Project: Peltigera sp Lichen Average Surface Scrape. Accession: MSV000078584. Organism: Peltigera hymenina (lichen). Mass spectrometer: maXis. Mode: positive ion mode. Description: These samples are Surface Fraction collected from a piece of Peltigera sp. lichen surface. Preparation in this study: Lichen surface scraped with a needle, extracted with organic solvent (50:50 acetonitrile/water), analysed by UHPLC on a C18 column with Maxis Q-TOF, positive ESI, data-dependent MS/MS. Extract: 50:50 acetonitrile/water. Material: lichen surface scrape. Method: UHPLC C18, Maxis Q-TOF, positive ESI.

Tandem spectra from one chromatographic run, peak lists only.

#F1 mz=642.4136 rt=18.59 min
- 642.420[100]
- 360.323[50]
- 639.488[22]
- 640.444[21]
- 447.353[19]
- 158.960[18]
- 371.162[16]
- 507.371[16]
- 639.405[13]
- 123.112[13]
- 606.366[13]
- 613.395[13]
- 631.454[13]
- 340.355[11]
- 573.192[11]
- 309.207[10]
- 372.179[10]
- 380.250[10]

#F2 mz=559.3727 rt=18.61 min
- 559.381[100]
- 518.974[7]
- 448.992[6]
- 557.368[6]
- 556.350[6]
- 411.300[5]
- 557.161[5]
- 205.187[5]
- 485.296[5]
- 433.490[5]
- 217.086[5]
- 499.451[5]
- 557.330[5]
- 498.193[5]
- 557.451[5]
- 321.205[5]
- 163.149[5]
- 226.944[5]

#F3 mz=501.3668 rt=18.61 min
- 226.950[100]
- 499.370[70]
- 362.929[34]
- 159.114[32]
- 218.138[32]
- 158.961[29]
- 354.279[23]
- 270.158[23]
- 81.927[22]
- 306.154[22]
- 159.962[21]
- 457.317[21]
- 459.541[21]
- 241.131[21]
- 410.751[21]
- 393.115[20]
- 399.284[20]
- 165.013[20]

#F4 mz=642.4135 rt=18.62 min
- 642.422[100]
- 360.323[20]
- 158.964[17]
- 508.380[17]
- 507.378[16]
- 640.493[15]
- 361.330[14]
- 469.942[14]
- 439.861[14]
- 544.327[14]
- 639.495[13]
- 149.021[13]
- 603.705[13]
- 243.946[12]
- 286.847[12]
- 451.297[12]
- 371.166[12]
- 418.915[12]

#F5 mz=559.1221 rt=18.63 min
- 557.386[100]
- 294.820[87]
- 555.824[87]
- 320.103[75]
- 357.140[73]
- 217.195[71]
- 333.335[69]
- 511.042[68]
- 516.447[68]
- 297.238[67]
- 510.156[65]
- 407.418[64]
- 503.426[63]
- 358.842[60]
- 223.063[59]
- 277.079[57]
- 362.922[57]
- 423.294[57]

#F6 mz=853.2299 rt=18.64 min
- 853.239[100]
- 371.167[10]
- 226.950[9]
- 355.080[6]
- 544.982[6]
- 422.369[6]
- 851.572[5]
- 200.961[5]
- 504.919[5]
- 805.176[5]
- 130.993[5]
- 190.904[5]
- 513.317[5]
- 262.916[4]
- 369.182[4]
- 430.913[4]
- 565.334[4]
- 566.077[4]

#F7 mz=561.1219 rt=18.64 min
- 559.132[100]
- 559.382[45]
- 455.314[4]
- 559.492[3]
- 425.144[3]
- 499.504[2]
- 558.429[2]
- 213.163[2]
- 309.285[2]
- 539.675[2]
- 226.951[2]
- 267.707[2]
- 559.055[2]
- 376.743[2]
- 442.533[2]
- 537.864[2]
- 158.966[2]
- 538.173[2]

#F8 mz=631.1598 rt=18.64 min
- 226.953[100]
- 362.924[56]
- 561.135[50]
- 430.913[49]
- 599.389[44]
- 599.901[39]
- 564.501[38]
- 584.417[38]
- 613.165[38]
- 629.400[38]
- 277.221[37]
- 162.910[36]
- 627.471[35]
- 173.080[35]
- 376.264[35]
- 217.102[34]
- 221.152[34]
- 562.862[34]

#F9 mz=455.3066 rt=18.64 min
- 455.308[100]
- 405.167[32]
- 439.369[26]
- 452.299[26]
- 324.821[26]
- 452.888[26]
- 437.427[24]
- 172.113[24]
- 177.100[24]
- 360.312[24]
- 138.841[23]
- 435.107[23]
- 236.913[22]
- 407.298[22]
- 413.273[22]
- 438.447[22]
- 315.162[22]
- 194.965[21]

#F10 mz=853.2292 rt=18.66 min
- 853.235[100]
- 226.949[20]
- 158.961[19]
- 371.167[19]
- 306.892[17]
- 135.003[12]
- 382.053[12]
- 394.228[11]
- 364.929[10]
- 369.286[10]
- 379.148[10]
- 452.341[10]
- 595.365[10]
- 605.886[10]
- 675.535[10]
- 128.041[10]
- 378.900[10]
- 595.306[10]

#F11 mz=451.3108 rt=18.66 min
- 451.316[100]
- 449.300[9]
- 164.821[8]
- 158.958[7]
- 410.286[7]
- 395.197[7]
- 174.087[7]
- 256.194[7]
- 397.368[7]
- 317.040[6]
- 344.243[6]
- 449.387[6]
- 301.950[6]
- 253.170[6]
- 408.249[6]
- 394.200[5]
- 405.775[5]
- 446.859[5]

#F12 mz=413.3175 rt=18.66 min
- 413.322[100]
- 371.160[18]
- 95.090[10]
- 354.286[8]
- 327.026[8]
- 50.022[8]
- 349.180[8]
- 239.240[7]
- 371.222[7]
- 396.238[7]
- 301.919[6]
- 163.108[6]
- 225.166[6]
- 109.101[6]
- 357.327[6]
- 372.164[6]
- 107.084[5]
- 237.853[5]

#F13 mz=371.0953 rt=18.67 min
- 369.295[100]
- 355.068[46]
- 285.006[12]
- 357.053[12]
- 261.133[11]
- 135.980[11]
- 63.991[10]
- 301.162[10]
- 266.996[9]
- 232.977[9]
- 268.000[9]
- 306.188[9]
- 356.074[8]
- 281.042[8]
- 368.111[8]
- 368.825[8]
- 180.137[8]
- 142.127[8]

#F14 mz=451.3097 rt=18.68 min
- 451.316[100]
- 449.334[9]
- 381.298[7]
- 226.224[6]
- 288.078[6]
- 424.854[6]
- 243.895[5]
- 445.942[5]
- 385.128[5]
- 315.737[5]
- 367.130[5]
- 400.026[5]
- 302.036[5]
- 399.875[5]
- 449.146[5]
- 179.065[5]
- 268.860[5]
- 390.345[5]

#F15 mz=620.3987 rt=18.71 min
- 618.419[100]
- 617.132[97]
- 173.078[85]
- 617.468[71]
- 617.582[63]
- 391.203[60]
- 592.170[58]
- 602.580[58]
- 279.150[57]
- 618.598[57]
- 496.200[55]
- 265.968[54]
- 200.969[52]
- 362.944[52]
- 420.016[51]
- 459.008[51]
- 408.302[50]
- 418.834[49]

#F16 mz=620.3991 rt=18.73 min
- 618.447[100]
- 617.137[87]
- 351.157[81]
- 433.240[78]
- 226.950[71]
- 617.427[67]
- 264.233[64]
- 145.080[60]
- 250.161[60]
- 389.308[60]
- 618.574[60]
- 554.412[59]
- 460.920[58]
- 217.098[56]
- 221.134[56]
- 417.035[56]
- 451.322[55]
- 485.892[55]

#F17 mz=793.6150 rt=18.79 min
- 408.308[100]
- 250.178[62]
- 409.313[46]
- 221.172[29]
- 362.304[19]
- 266.172[16]
- 410.308[16]
- 206.151[15]
- 583.204[13]
- 192.133[13]
- 222.181[12]
- 236.159[12]
- 407.283[12]
- 430.906[12]
- 251.175[11]
- 248.158[11]
- 220.168[10]
- 290.346[9]

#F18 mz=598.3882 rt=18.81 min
- 595.277[100]
- 598.395[99]
- 594.278[43]
- 596.281[37]
- 535.254[30]
- 226.951[13]
- 463.229[9]
- 430.914[8]
- 520.256[8]
- 299.052[8]
- 214.003[7]
- 596.592[7]
- 273.185[6]
- 314.250[6]
- 492.742[6]
- 424.313[6]
- 576.623[6]
- 594.165[6]

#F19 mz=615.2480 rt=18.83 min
- 539.240[100]
- 540.242[51]
- 615.253[40]
- 612.411[12]
- 583.224[11]
- 538.221[11]
- 510.199[10]
- 511.211[10]
- 541.248[8]
- 226.961[7]
- 610.407[6]
- 129.986[6]
- 217.092[6]
- 270.154[6]
- 314.208[6]
- 573.030[6]
- 584.225[6]
- 302.154[6]

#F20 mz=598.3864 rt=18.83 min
- 598.395[100]
- 595.281[60]
- 596.285[25]
- 594.283[18]
- 534.263[9]
- 226.947[8]
- 535.261[7]
- 566.251[7]
- 536.273[6]
- 455.840[6]
- 576.408[6]
- 124.977[6]
- 580.957[5]
- 596.410[5]
- 594.598[5]
- 355.704[5]
- 235.093[5]
- 326.138[5]

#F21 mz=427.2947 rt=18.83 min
- 427.301[100]
- 158.962[15]
- 226.950[14]
- 425.344[9]
- 425.377[9]
- 357.143[8]
- 244.216[7]
- 234.190[7]
- 149.133[6]
- 271.757[6]
- 189.156[6]
- 214.919[6]
- 219.111[6]
- 147.120[6]
- 203.184[6]
- 247.198[6]
- 262.231[6]
- 381.120[6]

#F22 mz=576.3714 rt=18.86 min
- 574.363[100]
- 574.406[71]
- 207.178[69]
- 297.110[62]
- 508.384[62]
- 509.386[61]
- 307.013[56]
- 443.306[56]
- 574.302[56]
- 559.526[55]
- 223.115[54]
- 529.347[52]
- 574.488[52]
- 565.895[51]
- 437.175[50]
- 508.137[49]
- 319.116[48]
- 375.236[48]

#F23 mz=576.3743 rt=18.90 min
- 573.402[100]
- 507.147[43]
- 226.953[43]
- 437.944[40]
- 507.380[36]
- 512.349[31]
- 550.727[31]
- 254.977[29]
- 542.839[29]
- 573.302[29]
- 261.128[29]
- 337.326[29]
- 531.385[29]
- 573.151[28]
- 574.234[28]
- 313.152[27]
- 565.405[27]
- 371.174[26]

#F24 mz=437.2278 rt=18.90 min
- 371.164[100]
- 367.282[77]
- 337.297[51]
- 374.456[50]
- 372.162[49]
- 298.984[47]
- 435.358[45]
- 97.065[44]
- 258.133[42]
- 325.137[42]
- 435.292[41]
- 308.695[40]
- 321.152[40]
- 173.118[39]
- 219.136[39]
- 369.292[39]
- 214.045[38]
- 238.106[38]

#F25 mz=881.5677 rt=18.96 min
- 217.103[100]
- 218.106[23]
- 226.949[18]
- 158.968[15]
- 222.011[10]
- 430.906[10]
- 362.920[10]
- 591.268[10]
- 268.960[9]
- 680.287[9]
- 735.795[9]
- 294.932[8]
- 410.056[8]
- 307.265[8]
- 870.579[8]
- 181.851[8]
- 358.144[8]
- 439.188[8]

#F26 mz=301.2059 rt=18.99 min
- 301.210[100]
- 184.883[6]
- 275.999[4]
- 173.065[3]
- 240.093[3]
- 148.004[3]
- 283.169[3]
- 299.203[3]
- 168.986[3]
- 176.858[3]
- 283.047[3]
- 109.097[3]
- 257.253[3]
- 283.717[2]
- 275.130[2]
- 252.871[2]
- 273.972[2]
- 114.962[2]

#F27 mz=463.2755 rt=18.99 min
- 463.281[100]
- 355.224[14]
- 461.358[6]
- 461.281[6]
- 393.214[6]
- 217.121[5]
- 149.026[4]
- 394.230[4]
- 382.212[4]
- 211.171[4]
- 397.027[4]
- 461.736[4]
- 184.894[4]
- 189.129[3]
- 295.781[3]
- 351.195[3]
- 348.994[3]
- 359.146[3]

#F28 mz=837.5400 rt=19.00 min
- 837.549[100]
- 250.177[31]
- 455.308[31]
- 221.176[27]
- 455.279[25]
- 266.168[25]
- 408.309[22]
- 409.317[20]
- 226.953[19]
- 453.277[17]
- 451.315[16]
- 457.299[16]
- 564.883[16]
- 834.780[15]
- 835.574[15]
- 835.547[14]
- 173.081[14]
- 449.359[14]

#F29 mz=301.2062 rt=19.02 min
- 301.210[100]
- 215.933[6]
- 232.959[5]
- 234.151[5]
- 252.007[4]
- 299.121[4]
- 220.815[4]
- 81.943[3]
- 250.990[3]
- 299.059[3]
- 299.166[3]

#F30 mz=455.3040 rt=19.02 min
- 455.308[100]
- 221.114[12]
- 453.172[11]
- 453.282[11]
- 453.425[11]
- 385.180[10]
- 173.079[10]
- 99.115[9]
- 163.981[9]
- 453.213[9]
- 141.125[9]
- 224.167[9]
- 261.131[8]
- 299.321[8]
- 437.414[8]
- 452.273[8]
- 452.444[8]
- 453.371[8]

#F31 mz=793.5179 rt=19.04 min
- 793.525[100]
- 455.310[15]
- 456.316[13]
- 437.186[13]
- 301.209[11]
- 791.756[11]
- 409.304[10]
- 725.441[10]
- 218.911[9]
- 266.169[9]
- 151.108[9]
- 181.167[9]
- 226.945[9]
- 295.843[9]
- 319.213[8]
- 377.210[8]
- 408.306[8]
- 754.973[8]

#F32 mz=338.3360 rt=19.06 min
- 338.340[100]
- 321.313[16]
- 322.312[9]
- 111.117[8]
- 282.276[8]
- 125.130[8]
- 97.098[8]
- 303.301[8]
- 304.299[7]
- 163.144[7]
- 249.215[6]
- 93.071[5]
- 124.111[5]
- 256.041[5]
- 167.177[5]
- 107.091[5]
- 193.193[5]
- 109.100[5]

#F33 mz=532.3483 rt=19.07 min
- 463.287[100]
- 226.960[71]
- 515.246[70]
- 402.443[54]
- 465.314[54]
- 373.369[52]
- 516.231[52]
- 507.246[50]
- 530.378[50]
- 221.142[49]
- 329.244[48]
- 472.784[46]
- 360.328[41]
- 400.166[41]
- 217.127[41]
- 421.779[40]
- 182.090[38]
- 184.986[37]

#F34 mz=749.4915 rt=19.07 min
- 749.499[100]
- 709.374[15]
- 746.534[14]
- 301.209[11]
- 747.583[11]
- 236.159[9]
- 525.331[9]
- 710.387[9]
- 217.111[8]
- 173.020[8]
- 311.919[8]
- 498.378[8]
- 151.973[8]
- 711.369[7]
- 200.956[7]
- 352.072[7]
- 681.353[7]
- 612.262[7]

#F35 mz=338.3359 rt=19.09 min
- 338.340[100]
- 114.093[17]
- 321.313[17]
- 135.118[16]
- 303.299[13]
- 212.196[11]
- 268.259[11]
- 137.141[10]
- 322.318[10]
- 124.093[9]
- 171.156[9]
- 64.998[9]
- 111.119[8]
- 128.107[8]
- 192.182[8]
- 181.151[8]
- 321.004[8]
- 142.126[8]

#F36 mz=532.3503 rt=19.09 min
- 532.354[100]
- 530.386[17]
- 226.952[15]
- 465.289[14]
- 217.107[14]
- 515.237[13]
- 529.389[11]
- 529.409[10]
- 529.421[10]
- 529.356[10]
- 250.171[9]
- 529.318[9]
- 530.493[9]
- 132.041[9]
- 237.145[8]
- 251.179[8]
- 362.906[8]
- 461.227[8]

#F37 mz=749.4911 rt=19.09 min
- 749.501[100]
- 226.952[14]
- 685.420[7]
- 569.429[7]
- 693.349[7]
- 497.299[7]
- 710.382[7]
- 711.383[7]
- 261.130[6]
- 265.966[6]
- 339.283[6]
- 745.592[6]
- 149.018[6]
- 235.090[6]
- 682.488[6]
- 135.904[6]
- 313.270[6]
- 712.354[6]

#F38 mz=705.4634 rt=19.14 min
- 705.471[100]
- 430.908[19]
- 226.951[18]
- 498.913[17]
- 566.892[14]
- 158.964[13]
- 292.040[10]
- 362.925[9]
- 305.272[7]
- 688.657[7]
- 175.005[7]
- 639.489[7]
- 269.951[7]
- 363.936[7]
- 703.647[7]
- 135.113[7]
- 701.538[6]
- 227.060[6]

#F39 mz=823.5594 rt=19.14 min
- 823.568[100]
- 226.946[21]
- 430.917[18]
- 265.955[15]
- 362.924[14]
- 197.972[12]
- 444.111[10]
- 494.059[10]
- 217.101[10]
- 90.975[9]
- 333.959[9]
- 469.522[9]
- 200.943[9]
- 289.075[9]
- 702.934[9]
- 158.964[8]
- 191.113[8]
- 221.119[8]

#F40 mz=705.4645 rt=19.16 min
- 226.950[100]
- 430.922[71]
- 498.900[47]
- 362.924[39]
- 158.966[37]
- 427.122[34]
- 164.099[26]
- 265.964[25]
- 154.120[25]
- 227.001[24]
- 122.099[24]
- 691.617[23]
- 227.957[22]
- 171.151[21]
- 90.971[20]
- 673.511[20]
- 566.895[20]
- 703.429[20]

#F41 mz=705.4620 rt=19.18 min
- 430.913[100]
- 226.951[90]
- 703.209[69]
- 703.547[69]
- 362.922[61]
- 217.104[59]
- 427.112[58]
- 158.962[56]
- 687.667[48]
- 498.906[43]
- 703.639[41]
- 431.925[41]
- 643.588[37]
- 215.165[37]
- 227.944[33]
- 429.142[31]
- 228.950[30]
- 327.229[30]

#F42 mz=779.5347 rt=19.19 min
- 184.072[100]
- 158.965[91]
- 226.944[90]
- 294.946[83]
- 185.078[69]
- 371.156[69]
- 65.911[68]
- 373.159[67]
- 189.061[63]
- 776.953[63]
- 501.344[62]
- 299.001[60]
- 616.112[56]
- 622.124[56]
- 441.299[55]
- 721.444[54]
- 149.131[53]
- 719.558[53]

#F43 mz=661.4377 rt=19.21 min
- 659.524[100]
- 659.486[80]
- 659.447[71]
- 317.231[62]
- 658.496[62]
- 226.955[61]
- 174.137[59]
- 136.057[55]
- 495.272[55]
- 313.207[54]
- 551.352[54]
- 492.322[53]
- 540.455[53]
- 628.382[53]
- 217.103[52]
- 161.106[51]
- 193.116[51]
- 429.370[51]

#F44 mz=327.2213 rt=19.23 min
- 327.226[100]
- 261.140[7]
- 198.796[6]
- 140.962[5]
- 197.944[5]
- 190.236[5]
- 325.198[5]
- 325.288[5]
- 224.157[5]
- 158.961[4]
- 214.877[4]
- 225.940[4]
- 173.112[4]
- 51.071[4]
- 262.139[4]
- 319.102[4]
- 320.939[4]
- 159.031[4]

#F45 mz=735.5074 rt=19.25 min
- 226.951[100]
- 474.383[74]
- 327.224[61]
- 498.363[45]
- 362.919[43]
- 733.530[42]
- 731.682[41]
- 328.233[38]
- 600.199[38]
- 733.461[36]
- 396.226[34]
- 731.951[34]
- 599.022[33]
- 684.483[33]
- 330.762[32]
- 602.920[32]
- 175.042[31]
- 455.313[31]

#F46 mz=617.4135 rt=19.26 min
- 617.422[100]
- 615.258[31]
- 217.106[19]
- 173.078[18]
- 615.584[18]
- 539.236[14]
- 613.892[13]
- 615.358[11]
- 540.244[10]
- 129.985[8]
- 438.867[7]
- 368.302[7]
- 496.837[7]
- 607.886[7]
- 615.625[7]
- 478.335[7]
- 574.865[7]
- 614.978[7]

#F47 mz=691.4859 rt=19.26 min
- 691.491[100]
- 689.495[27]
- 217.100[23]
- 420.877[13]
- 558.863[11]
- 650.993[10]
- 173.075[8]
- 689.623[8]
- 648.446[8]
- 265.253[8]
- 203.048[8]
- 287.035[8]
- 539.077[8]
- 469.946[8]
- 688.493[8]
- 527.257[7]
- 336.692[7]
- 523.397[7]

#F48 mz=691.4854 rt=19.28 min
- 691.493[100]
- 596.574[7]
- 483.328[7]
- 676.462[7]
- 689.625[7]
- 542.372[6]
- 173.078[6]
- 430.146[6]
- 554.908[6]
- 138.021[6]
- 303.221[6]
- 129.983[6]
- 443.529[6]
- 216.918[6]
- 226.947[6]
- 529.256[6]
- 680.095[6]
- 448.695[6]

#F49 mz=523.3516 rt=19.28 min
- 261.133[100]
- 455.302[93]
- 322.979[91]
- 521.447[88]
- 488.334[84]
- 507.282[79]
- 495.782[78]
- 521.304[78]
- 173.081[73]
- 456.273[70]
- 371.153[69]
- 456.326[69]
- 475.323[69]
- 405.667[67]
- 229.176[66]
- 385.218[66]
- 451.330[66]
- 456.103[64]

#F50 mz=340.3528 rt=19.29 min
- 340.356[100]
- 168.890[12]
- 278.780[11]
- 130.119[10]
- 134.998[10]
- 289.160[9]
- 111.113[9]
- 161.844[9]
- 301.131[9]
- 150.114[9]
- 304.301[8]
- 197.972[8]
- 301.217[8]
- 202.988[8]
- 338.341[8]
- 256.953[7]
- 271.156[7]

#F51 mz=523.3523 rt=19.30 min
- 523.356[100]
- 488.324[13]
- 521.460[12]
- 330.154[10]
- 284.787[9]
- 520.805[9]
- 521.398[8]
- 455.276[8]
- 508.178[8]
- 480.514[8]
- 200.957[7]
- 401.951[7]
- 371.348[7]
- 520.973[7]
- 299.062[7]
- 237.132[7]
- 363.372[7]
- 455.194[7]

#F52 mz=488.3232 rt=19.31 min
- 488.327[100]
- 485.346[37]
- 486.349[26]
- 421.288[16]
- 402.318[10]
- 150.089[10]
- 477.351[10]
- 133.085[10]
- 424.140[10]
- 419.900[9]
- 429.267[9]
- 173.083[9]
- 226.940[9]
- 449.336[9]
- 467.286[9]
- 312.812[8]
- 337.138[8]
- 413.315[8]

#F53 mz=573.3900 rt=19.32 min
- 573.395[100]
- 236.124[11]
- 354.971[11]
- 356.943[9]
- 570.050[9]
- 151.130[8]
- 173.091[8]
- 183.168[8]
- 372.154[8]
- 571.431[8]
- 221.960[8]
- 303.987[8]
- 486.479[8]
- 556.573[8]
- 265.954[7]
- 391.171[7]
- 504.215[7]
- 531.621[7]

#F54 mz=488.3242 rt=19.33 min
- 488.331[100]
- 486.345[23]
- 485.340[18]
- 351.154[9]
- 469.065[8]
- 468.694[8]
- 64.024[8]
- 351.698[7]
- 484.225[7]
- 315.118[7]
- 281.932[7]
- 314.963[7]
- 315.154[7]
- 382.983[7]
- 425.252[7]
- 454.769[7]
- 235.132[6]
- 349.198[6]

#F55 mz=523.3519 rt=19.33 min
- 488.328[100]
- 455.317[95]
- 521.456[78]
- 488.832[70]
- 251.232[68]
- 297.220[67]
- 521.346[64]
- 175.121[63]
- 385.227[62]
- 416.928[62]
- 317.160[61]
- 480.357[61]
- 142.131[58]
- 352.893[58]
- 361.239[58]
- 456.417[58]
- 457.266[58]
- 319.259[57]

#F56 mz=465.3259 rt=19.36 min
- 465.331[100]
- 463.351[18]
- 463.385[16]
- 363.207[14]
- 251.087[10]
- 393.210[8]
- 463.321[8]
- 252.080[7]
- 339.280[7]
- 462.327[7]
- 244.225[6]
- 397.246[6]
- 227.961[6]
- 265.956[6]
- 147.115[6]
- 244.014[6]
- 297.083[6]
- 326.236[6]

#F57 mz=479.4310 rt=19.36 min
- 461.430[100]
- 462.431[56]
- 441.292[40]
- 125.104[39]
- 322.326[36]
- 345.238[36]
- 421.358[33]
- 321.327[33]
- 463.430[29]
- 422.371[29]
- 390.310[27]
- 169.056[26]
- 473.426[26]
- 212.144[25]
- 445.350[24]
- 225.144[23]
- 162.935[23]
- 217.102[23]

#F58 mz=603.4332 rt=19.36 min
- 173.077[100]
- 430.911[89]
- 601.478[86]
- 226.949[85]
- 465.353[77]
- 158.965[60]
- 333.945[58]
- 546.353[53]
- 545.014[52]
- 434.318[51]
- 463.295[50]
- 530.444[50]
- 532.486[50]
- 588.528[49]
- 165.020[48]
- 168.020[48]
- 294.941[48]
- 385.231[48]

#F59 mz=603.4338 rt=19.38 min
- 600.540[100]
- 601.549[95]
- 226.951[69]
- 559.035[69]
- 438.206[68]
- 469.455[66]
- 469.924[65]
- 265.968[64]
- 351.326[64]
- 570.348[64]
- 262.138[63]
- 375.237[61]
- 460.182[60]
- 600.394[60]
- 270.211[59]
- 182.026[58]
- 325.920[58]
- 601.477[58]

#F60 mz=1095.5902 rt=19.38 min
- 1095.601[100]
- 226.947[18]
- 430.917[12]
- 465.348[12]
- 547.178[11]
- 141.995[10]
- 226.986[10]
- 423.942[10]
- 437.790[10]
- 466.338[10]
- 570.766[9]
- 761.019[9]
- 613.478[9]
- 652.856[9]
- 145.959[8]
- 215.059[8]
- 816.392[8]
- 875.535[8]

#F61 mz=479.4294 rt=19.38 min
- 461.427[100]
- 441.295[73]
- 321.326[52]
- 462.431[50]
- 225.143[40]
- 217.109[27]
- 476.403[24]
- 422.362[22]
- 322.334[21]
- 203.179[20]
- 421.354[20]
- 477.409[19]
- 447.399[18]
- 319.315[18]
- 462.485[18]
- 341.230[16]
- 226.141[15]
- 418.965[15]

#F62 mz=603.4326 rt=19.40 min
- 601.479[100]
- 600.448[99]
- 173.076[95]
- 566.224[86]
- 494.658[79]
- 600.593[74]
- 227.955[73]
- 570.870[68]
- 212.850[66]
- 545.439[64]
- 537.283[62]
- 158.962[58]
- 588.572[58]
- 601.591[58]
- 216.832[55]
- 219.115[55]
- 330.249[55]
- 333.945[55]

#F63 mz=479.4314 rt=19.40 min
- 479.437[100]
- 461.431[56]
- 441.297[34]
- 462.428[31]
- 442.297[19]
- 422.354[19]
- 225.136[17]
- 321.320[15]
- 217.101[14]
- 421.356[12]
- 477.420[10]
- 421.286[10]
- 428.337[10]
- 230.810[9]
- 461.207[9]
- 133.967[9]
- 236.784[9]
- 411.149[8]

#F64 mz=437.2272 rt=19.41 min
- 371.162[100]
- 435.285[58]
- 342.363[52]
- 140.056[42]
- 367.131[42]
- 304.964[39]
- 395.071[39]
- 422.369[39]
- 172.119[37]
- 407.036[37]
- 343.805[36]
- 97.100[35]
- 357.353[34]
- 184.067[33]
- 435.327[33]
- 180.060[32]
- 358.141[32]
- 420.383[32]

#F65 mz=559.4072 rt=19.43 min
- 559.413[100]
- 556.177[11]
- 557.171[10]
- 557.383[6]
- 525.498[5]
- 135.002[5]
- 173.075[5]
- 143.063[4]
- 513.362[4]
- 239.233[4]
- 326.288[4]
- 490.217[4]
- 504.322[4]
- 543.503[4]
- 517.535[4]
- 276.134[4]
- 427.862[4]
- 300.968[4]

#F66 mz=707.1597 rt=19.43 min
- 707.165[100]
- 705.474[22]
- 639.487[15]
- 705.405[14]
- 427.098[10]
- 641.506[9]
- 431.920[9]
- 401.069[7]
- 430.911[7]
- 624.963[7]
- 704.489[7]
- 395.097[6]
- 301.206[6]
- 217.089[6]
- 226.945[6]
- 301.130[6]
- 705.603[6]
- 207.172[6]

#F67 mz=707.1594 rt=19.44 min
- 707.167[100]
- 427.113[15]
- 705.476[10]
- 705.402[7]
- 226.950[5]
- 639.501[5]
- 672.433[4]
- 705.195[4]
- 265.959[4]
- 430.904[3]
- 704.647[3]
- 680.453[3]
- 362.932[3]
- 591.035[3]
- 680.780[3]
- 245.152[3]
- 336.334[3]
- 612.005[3]

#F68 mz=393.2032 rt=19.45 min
- 393.207[100]
- 391.257[20]
- 265.165[4]
- 354.653[4]
- 186.888[4]
- 121.100[3]
- 132.984[3]
- 240.130[3]
- 299.316[3]
- 147.898[3]
- 367.282[3]
- 224.983[3]
- 324.142[3]
- 377.319[3]
- 388.302[3]
- 355.144[3]
- 249.151[3]
- 317.256[3]

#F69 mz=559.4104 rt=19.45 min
- 559.408[100]
- 557.169[35]
- 556.180[24]
- 226.964[12]
- 523.024[11]
- 355.185[10]
- 420.916[10]
- 518.958[10]
- 363.926[10]
- 505.991[10]
- 556.357[10]
- 158.958[9]
- 378.332[9]
- 490.310[9]
- 557.384[9]
- 544.362[9]
- 515.911[9]
- 125.108[9]

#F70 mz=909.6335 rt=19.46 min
- 226.949[100]
- 362.926[93]
- 430.911[57]
- 702.863[54]
- 634.891[44]
- 906.793[36]
- 158.968[33]
- 336.951[33]
- 493.432[32]
- 217.100[31]
- 907.207[30]
- 491.306[29]
- 335.124[28]
- 668.986[28]
- 578.315[28]
- 837.524[28]
- 479.306[27]
- 498.898[27]

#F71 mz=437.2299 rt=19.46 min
- 437.232[100]
- 371.162[37]
- 357.147[32]
- 339.352[28]
- 357.348[26]
- 372.163[19]
- 217.110[13]
- 232.903[12]
- 371.122[12]
- 435.342[11]
- 395.221[11]
- 158.088[11]
- 264.939[11]
- 180.142[10]
- 320.868[10]
- 406.040[10]
- 394.223[10]
- 421.368[10]

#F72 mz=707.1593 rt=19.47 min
- 707.169[100]
- 705.478[7]
- 427.105[6]
- 639.488[5]
- 226.949[3]
- 705.185[3]
- 373.098[2]
- 704.619[2]
- 705.411[2]
- 430.917[2]
- 371.096[2]
- 164.093[2]
- 672.429[2]
- 446.123[2]
- 703.206[2]
- 236.153[2]
- 702.837[2]
- 353.070[2]

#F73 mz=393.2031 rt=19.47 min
- 391.262[100]
- 357.162[11]
- 183.114[11]
- 220.135[10]
- 235.154[10]
- 267.101[10]
- 377.323[10]
- 365.219[10]
- 359.962[9]
- 391.201[9]
- 331.161[9]
- 381.198[9]
- 195.110[9]
- 259.089[9]
- 375.168[9]
- 213.131[8]
- 204.759[8]
- 255.170[8]

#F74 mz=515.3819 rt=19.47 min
- 515.388[100]
- 226.948[11]
- 243.941[10]
- 513.356[9]
- 224.059[9]
- 512.829[8]
- 173.078[8]
- 511.834[7]
- 379.919[7]
- 513.415[7]
- 377.075[7]
- 500.469[7]
- 388.876[6]
- 164.055[6]
- 361.088[6]
- 424.986[6]
- 495.375[6]
- 513.451[6]
